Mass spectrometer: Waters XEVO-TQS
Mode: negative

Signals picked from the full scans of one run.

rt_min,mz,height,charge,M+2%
0.20,146.558,1.2e6,-,-
0.27,325.089,3.5e6,-,-
0.27,254.973,2.1e6,-,-
0.31,232.689,8.8e6,-,-
0.31,168.780,8.4e6,-,-
0.31,232.881,7.6e6,-,-
0.31,168.844,7.6e6,-,-
0.31,168.908,6.4e6,-,-
0.31,232.561,6.2e6,-,-
0.31,233.073,5.4e6,-,-
0.31,234.930,4.6e6,-,-
0.31,230.896,3.8e6,-,-
0.31,135.159,2.0e6,-,-
0.31,296.723,1.4e6,-,-
0.34,232.753,7.7e6,-,-
0.34,60.676,7.0e6,-,-
0.34,233.137,6.1e6,-,-
0.34,169.292,4.3e6,-,-
0.34,324.769,3.5e6,-,-
0.34,334.758,2.2e6,-,-
0.34,191.321,2.0e6,-,-
0.34,212.902,1.9e6,-,-
0.34,219.434,1.7e6,-,-
0.34,116.843,1.6e6,-,-
0.34,191.257,1.6e6,-,-
0.34,325.730,1.6e6,-,-
0.34,310.682,1.4e6,-,-
0.34,233.329,1.4e6,-,-
0.34,218.729,1.3e6,-,-
0.34,154.563,1.2e6,-,-
0.34,254.717,1.2e6,-,-
0.37,283.660,1.4e6,-,-
0.37,326.434,1.1e6,-,-
0.41,195.228,2.6e6,-,-
0.41,135.991,2.1e6,-,-
0.41,195.292,1.4e6,-,-
0.44,191.193,2.6e6,-,-
0.44,194.459,1.9e6,-,-
0.44,339.368,1.8e6,-,-
0.44,117.035,1.3e6,-,-
0.44,117.163,1.2e6,-,-
0.44,60.356,1.2e6,-,-
0.48,334.950,1.2e6,-,-
0.51,96.605,1.5e6,-,-
0.54,338.984,2.2e6,-,-
0.54,97.246,1.4e6,-,-
0.54,338.792,1.4e6,-,-
0.58,195.035,4.0e6,-,-
0.58,325.665,2.3e6,-,-
0.58,78.929,1.8e6,-,-
0.58,96.733,1.5e6,-,-
0.58,147.326,1.1e6,-,-
0.58,78.865,1.0e6,-,-
0.61,94.428,1.7e6,-,-
0.61,314.268,1.4e6,-,-
0.65,194.587,2.1e6,-,-
0.65,97.182,1.9e6,-,-
0.65,325.794,1.5e6,-,-
0.65,272.839,9.4e5,-,-
0.65,236.275,9.2e5,-,-
0.68,195.164,3.3e6,-,-
0.68,173.391,2.1e6,-,-
0.68,282.892,1.9e6,-,-
0.68,218.985,1.7e6,-,-
0.68,191.385,1.7e6,-,-
0.68,117.291,1.3e6,-,-
0.68,255.485,1.1e6,-,-
0.71,194.395,1.4e6,-,-
0.71,283.468,1.3e6,-,-
0.71,79.057,1.2e6,-,-
0.75,297.043,1.4e6,-,-
0.75,255.614,9.5e5,-,-
0.78,194.843,3.6e6,-,-
0.78,97.118,1.8e6,-,-
0.78,338.728,1.6e6,-,-
0.82,194.523,1.9e6,-,-
0.82,339.240,1.7e6,-,-
0.82,339.688,1.4e6,-,-
0.82,326.050,9.9e5,-,-
0.85,60.484,3.4e6,-,-
0.85,194.651,3.0e6,-,-
0.85,194.779,2.2e6,-,-
0.85,190.809,1.6e6,-,-
0.85,116.587,1.2e6,-,-
0.88,194.715,2.2e6,-,-
0.88,190.745,2.0e6,-,-
0.88,283.276,1.6e6,-,-
0.88,116.907,1.4e6,-,-
0.88,296.915,1.3e6,-,-
0.92,232.689,2.2e6,-,-
0.95,191.001,2.6e6,-,-
0.95,191.129,1.5e6,-,-
0.95,834.081,1.0e6,-,-
0.99,147.134,2.7e6,-,-
0.99,147.262,1.8e6,-,-
0.99,313.884,1.5e6,-,-
0.99,97.053,1.3e6,-,-
1.02,147.390,1.7e6,-,-
1.02,255.101,1.6e6,-,-
1.02,154.563,1.3e6,-,-
1.02,254.845,9.8e5,-,-
1.02,96.477,9.7e5,-,-
1.05,190.681,1.7e6,-,-
1.05,219.369,1.4e6,-,-
1.05,339.752,1.4e6,-,-
1.05,233.073,9.6e5,-,-
1.09,236.211,8.5e5,-,-
1.12,282.764,2.1e6,-,-
1.16,147.198,2.7e6,-,-
1.16,255.357,1.7e6,-,-
1.16,310.618,1.2e6,-,-
1.19,324.641,2.1e6,-,-
1.19,339.112,1.8e6,-,-
1.19,191.193,1.3e6,-,-
1.19,255.421,1.2e6,-,-
1.22,339.048,2.3e6,-,-
1.22,297.363,1.6e6,-,-
1.22,155.075,1.3e6,-,-
1.22,236.275,1.3e6,-,-
1.26,313.756,2.2e6,-,-
1.26,97.118,2.0e6,-,-
1.26,313.692,2.0e6,-,-
1.26,96.925,1.4e6,-,-
1.26,297.171,1.3e6,-,-
1.26,254.909,1.1e6,-,-
1.29,277.065,1.4e6,-,-
1.29,311.707,1.2e6,-,-
1.33,283.596,2.1e6,-,-
1.33,155.267,1.8e6,-,-
1.33,254.973,1.7e6,-,-
1.33,311.643,1.7e6,-,-
1.36,60.868,5.9e6,-,-
1.36,96.861,2.1e6,-,-
1.36,314.908,1.1e6,-,-
1.39,154.755,1.8e6,-,-
1.39,218.921,1.8e6,-,-
1.39,283.468,1.7e6,-,-
1.39,314.140,1.5e6,-,-
1.39,194.971,1.4e6,-,-
1.39,339.240,1.2e6,-,-
1.43,161.863,1.8e6,-,-
1.43,255.293,1.7e6,-,-
1.43,325.794,1.5e6,-,-
1.43,136.888,1.4e6,-,-
1.43,339.624,1.4e6,-,-
1.43,154.499,1.3e6,-,-
1.46,146.558,2.3e6,-,-
1.46,219.305,1.7e6,-,-
1.46,255.485,1.6e6,-,-
1.46,135.351,1.2e6,-,-
1.46,236.915,1.0e6,-,-
1.50,135.223,2.3e6,-,-
1.50,338.728,1.3e6,-,-
1.50,338.792,1.2e6,-,-
1.53,191.129,1.2e6,-,-
1.56,116.651,2.4e6,-,-
1.56,136.824,2.1e6,-,-
1.56,114.986,2.1e6,-,-
1.56,135.287,2.0e6,-,-
1.56,96.989,1.5e6,-,-
1.60,325.409,3.0e6,-,-
1.60,173.455,1.9e6,-,-
1.60,230.960,1.8e6,-,-
1.60,159.622,1.7e6,-,-
1.60,282.892,1.6e6,-,-
1.60,254.845,1.5e6,-,-
1.60,116.715,1.4e6,-,-
1.60,240.950,1.3e6,-,-
1.60,236.787,1.3e6,-,-
1.63,313.884,2.6e6,-,-
1.63,96.797,2.0e6,-,-
1.63,155.011,1.8e6,-,-
1.63,326.114,1.1e6,-,-
1.67,159.814,2.3e6,-,-
1.67,314.268,2.1e6,-,-
1.67,237.043,1.9e6,-,-
1.67,160.006,1.5e6,-,-
1.67,292.881,1.5e6,-,-
1.70,283.340,3.2e6,-,-
1.70,233.265,3.1e6,-,-
1.70,134.710,2.8e6,-,-
1.70,147.262,2.4e6,-,-
1.70,339.304,2.4e6,-,-
1.70,219.049,1.9e6,-,-
1.70,96.733,1.3e6,-,-
1.70,147.390,1.3e6,-,-
1.70,334.886,1.2e6,-,-
1.73,60.740,6.1e6,-,-
1.73,95.324,4.4e6,-,-
1.73,218.857,2.7e6,-,-
1.73,219.369,2.2e6,-,-
1.73,236.851,1.8e6,-,-
1.73,297.427,1.2e6,-,-
1.73,187.671,1.2e6,-,-
1.73,314.140,1.2e6,-,-
1.77,61.253,6.5e6,-,-
1.77,234.930,4.0e6,-,-
1.77,134.582,3.8e6,-,-
1.77,297.171,2.5e6,-,-
1.77,133.173,2.4e6,-,-
1.77,136.504,1.7e6,-,-
1.77,231.088,1.7e6,-,-
1.77,230.384,1.6e6,-,-
1.77,219.305,1.4e6,-,-
1.80,232.753,4.7e6,-,-
1.80,233.137,4.1e6,-,-
1.80,232.433,4.0e6,-,-
1.80,134.838,3.5e6,-,-
1.80,235.122,3.3e6,-,-
1.80,134.967,3.1e6,-,-
1.80,310.682,2.1e6,-,-
1.80,314.012,1.7e6,-,-
1.80,218.793,1.7e6,-,-
1.80,230.832,1.6e6,-,-
1.80,236.659,1.2e6,-,-
1.80,236.339,1.1e6,-,-
1.84,234.610,3.9e6,-,-
1.84,132.853,3.5e6,-,-
1.84,132.661,3.3e6,-,-
1.84,230.640,3.1e6,-,-
1.84,132.597,1.8e6,-,-
1.84,212.966,1.7e6,-,-
1.84,114.729,1.2e6,-,-
1.84,133.237,1.2e6,-,-
1.87,212.774,1.9e6,-,-
1.87,283.596,1.8e6,-,-
1.87,313.692,1.7e6,-,-
1.87,134.454,1.7e6,-,-
1.87,295.058,1.4e6,-,-
1.90,132.789,2.9e6,-,-
1.90,218.729,2.4e6,-,-
1.90,159.942,2.0e6,-,-
1.90,207.843,1.4e6,-,-
1.90,162.120,1.2e6,-,-
1.94,203.680,3.7e6,-,-
1.94,159.878,2.2e6,-,-
1.94,203.360,2.1e6,-,-
1.94,137.144,2.0e6,-,-
1.94,313.628,1.7e6,-,-
1.94,207.715,1.5e6,-,-
1.94,295.250,1.3e6,-,-
1.94,313.051,1.3e6,-,-
1.97,232.817,4.7e6,-,-
1.97,234.674,3.9e6,-,-
1.97,234.866,3.8e6,-,-
1.97,233.201,3.3e6,-,-
1.97,204.065,3.3e6,-,-
1.97,219.241,2.3e6,-,-
1.97,154.691,1.9e6,-,-
1.97,161.799,1.9e6,-,-
1.97,161.992,1.6e6,-,-
1.97,313.820,1.6e6,-,-
2.01,232.881,4.3e6,-,-
2.01,234.738,3.6e6,-,-
2.01,232.561,3.6e6,-,-
2.01,159.750,2.7e6,-,-
2.01,168.780,2.5e6,-,-
2.01,235.186,2.3e6,-,-
2.01,168.524,2.1e6,-,-
2.01,339.112,1.7e6,-,-
2.01,326.818,9.6e5,-,-
2.04,203.809,5.2e6,-,-
2.04,203.296,2.5e6,-,-
2.04,325.665,2.3e6,-,-
2.04,219.177,2.3e6,-,-
2.04,172.430,2.1e6,-,-
2.04,294.418,1.6e6,-,-
2.04,159.430,1.6e6,-,-
2.04,117.163,1.3e6,-,-
2.04,155.267,1.2e6,-,-
2.07,168.844,4.2e6,-,-
2.07,203.745,3.3e6,-,-
2.07,207.074,3.1e6,-,-
2.07,206.882,2.9e6,-,-
2.07,159.558,2.8e6,-,-
2.07,207.138,2.6e6,-,-
2.07,132.725,2.4e6,-,-
2.07,132.533,2.4e6,-,-
2.07,205.345,2.4e6,-,-
2.07,233.393,2.3e6,-,-
2.07,204.257,2.3e6,-,-
2.07,207.267,2.2e6,-,-
2.07,218.985,2.2e6,-,-
2.07,207.523,2.0e6,-,-
2.07,283.404,1.9e6,-,-
2.07,187.799,1.8e6,-,-
2.07,123.951,1.6e6,-,-
2.07,219.369,1.5e6,-,-
2.11,206.946,3.5e6,-,-
2.11,132.917,3.0e6,-,-
2.11,339.368,3.0e6,-,-
2.11,207.010,2.8e6,-,-
2.11,213.158,2.5e6,-,-
2.11,160.262,2.5e6,-,-
2.11,230.832,2.5e6,-,-
2.11,207.459,2.5e6,-,-
2.11,313.564,2.4e6,-,-
2.11,159.622,2.4e6,-,-
2.11,224.749,1.7e6,-,-
2.11,214.887,1.5e6,-,-
2.11,125.873,1.1e6,-,-
2.11,314.204,1.1e6,-,-
2.14,205.922,5.5e6,-,-
2.14,95.196,5.4e6,-,-
2.14,223.916,3.1e6,-,-
2.14,204.129,2.7e6,-,-
2.14,215.079,2.4e6,-,-
2.14,296.787,2.3e6,-,-
2.14,133.045,2.3e6,-,-
2.14,232.241,2.0e6,-,-
2.14,219.049,1.9e6,-,-
2.14,296.979,1.9e6,-,-
2.14,255.229,1.8e6,-,-
2.14,230.896,1.8e6,-,-
2.14,206.754,1.4e6,-,-
2.14,190.105,1.2e6,-,-
2.17,205.666,5.1e6,-,-
2.17,205.730,3.7e6,-,-
2.17,232.497,3.5e6,-,-
2.17,325.345,3.1e6,-,-
2.17,205.538,3.0e6,-,-
2.17,325.473,2.7e6,-,-
2.17,159.686,2.3e6,-,-
2.17,297.299,2.3e6,-,-
2.17,236.403,2.1e6,-,-
2.17,230.448,2.0e6,-,-
2.17,313.435,1.7e6,-,-
2.17,295.891,1.7e6,-,-
2.17,160.134,1.5e6,-,-
2.21,232.945,4.6e6,-,-
2.21,205.986,4.3e6,-,-
2.21,232.625,4.2e6,-,-
2.21,230.768,3.4e6,-,-
2.21,232.369,3.4e6,-,-
2.21,232.305,3.0e6,-,-
2.21,234.354,2.9e6,-,-
2.21,204.193,2.6e6,-,-
2.21,169.292,2.6e6,-,-
2.21,230.704,2.4e6,-,-
2.21,207.971,2.4e6,-,-
2.21,208.099,2.0e6,-,-
2.21,132.405,1.9e6,-,-
2.21,160.198,1.9e6,-,-
2.21,218.921,1.7e6,-,-
2.21,338.856,1.6e6,-,-
2.21,235.378,1.4e6,-,-
2.21,313.884,1.4e6,-,-
2.21,223.404,1.2e6,-,-
2.24,233.009,4.3e6,-,-
2.24,203.873,3.5e6,-,-
2.24,234.546,3.3e6,-,-
2.24,230.512,3.0e6,-,-
2.24,325.537,2.8e6,-,-
2.24,134.326,2.8e6,-,-
2.24,135.095,2.8e6,-,-
2.24,60.420,2.6e6,-,-
2.24,147.326,2.2e6,-,-
2.24,132.469,2.2e6,-,-
2.24,136.888,2.0e6,-,-
2.24,283.212,1.9e6,-,-
2.24,219.498,1.8e6,-,-
2.24,283.532,1.8e6,-,-
2.24,313.628,1.8e6,-,-
2.24,292.753,1.6e6,-,-
2.24,231.280,1.6e6,-,-
2.24,161.607,1.3e6,-,-
2.28,95.068,5.1e6,-,-
2.28,235.058,4.5e6,-,-
2.28,132.981,2.7e6,-,-
2.28,233.329,2.3e6,-,-
2.28,325.730,2.3e6,-,-
2.28,207.779,2.3e6,-,-
2.28,208.227,2.0e6,-,-
2.28,282.828,1.9e6,-,-
2.28,297.107,1.9e6,-,-
2.28,159.494,1.9e6,-,-
2.28,296.531,1.8e6,-,-
2.28,161.479,1.7e6,-,-
2.28,154.627,1.5e6,-,-
2.28,162.056,1.3e6,-,-
2.31,94.620,3.9e6,-,-
2.31,203.424,3.2e6,-,-
2.31,310.746,2.6e6,-,-
2.31,173.391,2.3e6,-,-
2.31,310.938,1.9e6,-,-
2.31,223.596,1.6e6,-,-
2.31,339.304,1.6e6,-,-
2.31,338.984,1.5e6,-,-
2.31,314.332,1.5e6,-,-
2.34,514.548,4.6e6,-,-
2.34,205.409,3.6e6,-,-
2.34,204.001,3.4e6,-,-
2.34,234.418,3.1e6,-,-
2.34,213.030,3.0e6,-,-
2.34,169.420,1.6e6,-,-
2.34,133.237,1.6e6,-,-
2.34,213.094,1.4e6,-,-
2.34,294.866,1.4e6,-,-
2.34,338.920,1.1e6,-,-
2.38,172.942,5.4e6,-,-
